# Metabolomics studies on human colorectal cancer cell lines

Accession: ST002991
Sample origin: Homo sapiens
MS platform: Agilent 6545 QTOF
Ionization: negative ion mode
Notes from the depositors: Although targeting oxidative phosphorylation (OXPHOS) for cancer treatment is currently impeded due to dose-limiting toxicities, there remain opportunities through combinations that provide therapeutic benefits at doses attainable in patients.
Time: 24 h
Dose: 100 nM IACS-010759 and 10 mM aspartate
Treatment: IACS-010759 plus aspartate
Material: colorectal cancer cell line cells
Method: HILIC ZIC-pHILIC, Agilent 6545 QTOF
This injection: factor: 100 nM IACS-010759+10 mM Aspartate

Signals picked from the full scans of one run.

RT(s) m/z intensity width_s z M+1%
125 725.609 1.0e4 5 - -
125 147.009 8.3e3 3 - -
125 538.424 5.1e3 7 - -
125 271.092 4.0e3 5 - -
126 853.173 1.1e4 7 - -
126 1034.145 1.1e4 5 1 83
126 164.051 1.0e4 15 - -
126 816.158 9.9e3 6 - -
126 721.160 9.8e3 6 - -
126 688.116 9.8e3 8 1 41
126 189.046 9.7e3 5 - -
126 626.115 9.5e3 5 - -
126 471.727 9.0e3 4 - -
126 726.610 8.5e3 5 - -
126 251.049 8.4e3 11 - -
126 304.044 8.4e3 7 - -
126 504.066 8.4e3 7 - -
126 224.038 8.2e3 9 - -
126 325.067 8.1e3 7 - -
126 449.066 8.0e3 8 - -
126 478.397 7.9e3 5 - -
126 294.538 7.9e3 7 - -
126 316.534 7.8e3 5 - -
126 335.044 7.8e3 7 - -
126 633.093 7.8e3 5 - -
126 271.072 7.5e3 5 - -
126 463.075 7.5e3 7 - -
126 345.086 7.4e3 6 - -
126 334.546 7.2e3 7 - -
126 238.068 7.1e3 8 - -
126 281.057 7.1e3 5 - -
126 346.119 7.0e3 5 - -
126 516.076 6.9e3 5 - -
126 326.532 6.8e3 9 - -
126 539.093 6.8e3 5 - -
126 834.167 6.8e3 6 - -
126 503.078 6.6e3 5 2 64
126 548.083 6.1e3 7 1 43
126 486.075 6.1e3 5 - -
126 300.052 5.9e3 4 - -
126 206.026 5.9e3 9 - -
126 314.030 5.8e3 7 - -
126 375.090 5.5e3 6 - -
126 158.009 5.3e3 10 - -
126 739.170 5.3e3 9 - -
126 773.151 5.2e3 8 - -
126 490.079 5.1e3 5 - -
126 139.999 5.1e3 12 - -
126 630.117 5.0e3 7 - -
126 326.552 4.8e3 7 - -
126 509.112 4.8e3 6 - -
126 544.095 4.7e3 5 - -
126 710.100 4.7e3 6 - -
126 404.088 4.4e3 6 - -
126 744.119 4.3e3 6 - -
126 572.090 4.2e3 8 - -
126 629.120 4.1e3 5 - -
126 668.121 3.9e3 7 - -
126 624.099 3.9e3 7 - -
126 616.763 3.8e3 6 - -
126 259.554 3.7e3 7 - -
126 809.154 3.3e3 7 - -
126 489.073 3.3e3 5 - -
126 596.096 3.2e3 3 - -
126 1007.000 3.1e3 57 - -
126 118.029 3.0e3 12 - -
126 163.051 2.9e3 14 - -
126 121.029 7.8e3 11 - -
126 505.047 7.3e3 8 1 37
126 343.055 6.3e3 9 - -
126 671.099 4.6e3 10 - -
126 86.023 4.5e3 20 - -
126 432.083 4.1e3 7 - -
126 121.044 4.0e3 14 - -
126 456.082 3.8e3 7 - -
126 124.988 3.8e3 9 - -
126 363.098 3.3e3 5 - -
126 615.080 3.1e3 5 - -
126 502.572 3.0e3 4 - -
127 139.019 4.5e3 6 - -
127 554.080 3.8e3 5 - -
127 303.052 3.4e3 6 - -
127 114.019 2.5e3 8 - -
128 225.005 8.4e3 9 - -
128 225.022 7.5e3 9 - -
128 282.060 6.7e3 11 - -
128 376.030 5.8e3 10 - -
128 240.999 5.2e3 12 - -
128 386.072 4.5e3 7 - -
128 725.112 4.3e3 10 - -
128 467.074 4.0e3 11 - -
128 606.108 3.8e3 8 - -
128 294.562 3.5e3 6 - -
128 477.423 3.2e3 9 - -
128 268.029 5.9e3 18 - -
128 444.994 4.3e3 11 - -
128 527.070 3.5e3 10 - -
128 260.047 2.9e3 10 - -
128 332.040 2.2e3 8 - -
130 394.998 4.5e3 15 - -
